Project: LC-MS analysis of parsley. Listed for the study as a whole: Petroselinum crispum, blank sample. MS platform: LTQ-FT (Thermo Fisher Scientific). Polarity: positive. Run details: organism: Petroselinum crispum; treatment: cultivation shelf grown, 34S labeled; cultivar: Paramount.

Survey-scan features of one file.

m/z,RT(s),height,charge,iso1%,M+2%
644.1896,1968,1.7e4,2,50,-
290.0876,1968,1.6e4,1,8,-
647.2766,1973,8.3e4,1,18,3
664.3042,1973,3.4e4,1,18,-
485.2240,1975,3.4e4,1,14,-
758.3103,1977,4.5e4,1,21,6
291.1081,1982,8.1e4,-,-,-
461.0937,1982,3.0e4,1,10,-
647.2414,1982,1.9e4,1,21,-
483.2449,1985,3.4e4,-,-,-
454.1919,1985,3.4e4,1,11,-
609.2408,1987,1.7e4,1,21,-
325.1864,1989,3.8e4,1,9,-
471.1274,1992,8.7e4,1,13,3
464.1774,1992,2.7e4,1,13,-
433.1715,1992,2.6e4,-,-,-
447.1509,1992,2.5e4,1,12,-
513.2092,1994,5.1e4,1,16,-
429.1401,1994,3.4e4,1,11,-
576.2150,1994,2.9e4,1,14,-
597.1446,1994,2.0e4,1,13,-
637.2615,1997,1.2e5,1,30,3
488.2714,1997,2.7e4,1,14,-
318.1553,1997,2.7e4,1,9,-
559.1885,1997,2.4e4,1,14,-
481.1695,1997,2.3e4,1,10,-
324.2078,1997,1.5e4,-,-,-
377.0851,1999,4.6e4,1,8,-
505.2191,1999,3.3e4,1,17,-
205.0974,1999,3.2e4,-,-,-
356.1558,1999,3.1e4,1,10,-
339.1291,1999,2.9e4,1,9,-
384.1872,1999,2.5e4,1,8,-
489.1381,2007,7.2e4,1,13,3
496.2403,2007,2.0e4,-,-,-
637.2260,2009,5.7e4,1,20,-
623.2098,2009,5.4e4,1,21,3
773.2161,2012,3.2e4,1,29,7
567.2566,2012,2.2e4,1,22,-
585.2666,2014,1.3e5,1,19,3
